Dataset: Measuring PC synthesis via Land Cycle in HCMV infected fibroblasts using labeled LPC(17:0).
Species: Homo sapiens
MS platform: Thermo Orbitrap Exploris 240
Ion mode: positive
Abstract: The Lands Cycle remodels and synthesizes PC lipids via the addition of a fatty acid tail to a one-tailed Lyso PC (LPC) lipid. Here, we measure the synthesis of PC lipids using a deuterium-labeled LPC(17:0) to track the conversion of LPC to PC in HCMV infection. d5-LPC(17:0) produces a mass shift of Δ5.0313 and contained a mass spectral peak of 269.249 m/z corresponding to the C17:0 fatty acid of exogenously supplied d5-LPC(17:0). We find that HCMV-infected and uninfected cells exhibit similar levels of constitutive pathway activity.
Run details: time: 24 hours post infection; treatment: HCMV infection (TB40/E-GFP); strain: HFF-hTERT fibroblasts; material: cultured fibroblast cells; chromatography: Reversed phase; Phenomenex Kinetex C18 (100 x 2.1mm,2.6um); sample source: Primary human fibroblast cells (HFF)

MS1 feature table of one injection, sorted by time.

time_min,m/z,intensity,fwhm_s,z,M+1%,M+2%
5.65,445.249,1.1e5,6,-,-,-
5.65,542.426,8.0e4,47,-,-,-
5.65,332.292,7.0e4,4,-,-,-
5.65,750.527,6.7e4,7,-,-,-
5.65,692.485,6.3e4,9,-,-,-
5.65,587.456,5.6e4,11,-,-,-
5.66,677.582,1.2e5,7,1,64,-
5.66,441.373,9.1e4,4,-,-,-
5.66,424.217,6.5e4,32,-,-,-
5.68,702.213,4.6e5,4,-,-,-
5.68,703.213,3.4e5,3,1,63,28
5.69,808.650,1.5e5,4,1,39,-
5.69,772.613,1.1e5,4,-,-,-
5.69,578.418,6.3e4,8,-,-,-
5.69,494.457,6.3e4,3,-,-,-
5.70,342.337,2.1e5,4,-,-,-
5.70,1125.689,7.6e4,3,-,-,-
5.70,258.270,7.1e4,26,-,-,-
5.70,307.280,5.8e4,7,-,-,-
5.70,314.342,5.4e4,7,-,-,-
5.72,407.277,1.9e5,4,1,27,-
5.72,385.295,1.8e5,4,-,-,-
5.72,486.415,1.5e5,5,1,30,-
5.72,728.587,7.3e4,4,1,52,-
5.72,368.425,5.5e4,13,-,-,-
5.73,394.347,1.7e5,10,1,34,-
5.73,474.379,6.8e4,26,-,-,-
5.73,419.373,6.5e4,5,-,-,-
5.73,439.357,5.6e4,3,-,-,-
5.74,423.323,3.8e5,4,1,28,-
5.74,441.355,2.0e5,4,1,31,-
5.74,397.292,6.6e4,25,-,-,-
5.74,440.302,5.2e4,25,-,-,-
5.76,616.463,2.2e5,6,1,27,-
5.76,491.457,1.2e5,4,1,33,-
5.76,866.691,6.7e4,3,-,-,-
5.76,704.486,5.7e4,7,-,-,-
5.77,240.269,2.3e5,10,1,26,-
5.77,336.326,2.1e5,6,1,19,-
5.77,1151.704,8.3e4,3,1,37,-
5.77,684.562,7.4e4,6,-,-,-
5.77,268.263,5.4e4,8,-,-,-
5.78,480.441,9.1e4,5,-,-,-
5.78,494.361,7.5e4,4,-,-,-
5.80,941.760,4.9e5,5,1,54,19
5.80,674.504,2.1e5,7,1,45,-
5.80,383.316,9.8e4,5,-,-,-
5.80,497.382,8.6e4,65,-,-,-
5.80,471.384,7.5e4,6,2,50,-
5.81,719.629,5.9e4,7,1,64,-
5.81,395.313,5.7e4,7,-,-,-
5.81,622.444,5.2e4,8,-,-,-
5.83,496.413,6.6e4,5,-,-,-
5.84,999.802,2.5e5,4,1,65,27
5.84,417.274,1.9e5,10,1,26,30
5.84,441.334,6.7e4,7,-,-,-
5.84,288.922,6.1e4,21,-,-,-
5.85,500.405,1.4e5,6,2,57,-
5.85,807.550,7.3e4,13,-,-,-
5.87,519.488,1.8e5,4,-,-,-
5.87,540.535,6.8e4,19,-,-,-
5.87,436.343,5.8e4,22,-,-,-
5.88,798.587,5.3e5,4,1,49,13
5.88,1169.714,4.2e5,4,1,59,23
5.88,1191.696,2.2e5,4,1,56,21
5.88,261.148,1.7e5,7,-,-,-
5.88,326.342,1.5e5,4,-,-,-
5.88,422.326,6.2e4,7,-,-,-
5.88,481.254,5.8e4,7,-,-,-
5.89,429.240,4.4e5,7,1,38,7
5.89,490.389,4.2e5,7,1,37,-
5.89,435.322,4.0e5,5,1,32,-
5.89,464.373,3.9e5,5,1,42,-
5.89,301.141,8.1e4,5,-,-,-
5.89,509.504,6.3e4,5,-,-,-
5.89,808.553,6.3e4,8,-,-,-
5.89,537.192,5.5e4,8,-,-,-
5.91,393.297,4.3e5,4,1,21,-
5.91,1356.800,3.1e5,3,1,67,40
5.91,259.190,2.5e5,4,-,-,-
5.91,783.573,1.8e5,4,1,27,-
5.91,491.457,1.7e5,3,-,-,-
5.91,458.420,1.7e5,3,-,-,-
5.91,1057.844,1.7e5,5,1,53,-
5.91,737.624,1.6e5,5,1,50,-
5.91,476.394,1.6e5,9,1,47,-
5.91,430.389,1.5e5,4,-,-,-
5.91,266.284,1.2e5,14,1,22,-
5.91,529.426,1.1e5,4,2,63,-
5.91,722.532,1.0e5,6,1,54,-
5.91,833.566,9.5e4,4,-,-,-
5.91,1374.830,7.6e4,4,-,-,-
5.91,732.553,7.4e4,8,-,-,-
5.91,402.358,6.7e4,5,-,-,-
5.91,420.368,6.2e4,6,-,-,-
5.91,438.334,5.8e4,12,-,-,-
5.92,401.341,3.0e5,6,1,32,-
5.92,1378.782,2.1e5,3,1,62,-
5.92,757.594,1.6e5,4,-,-,-
5.92,425.324,1.3e5,5,-,-,-
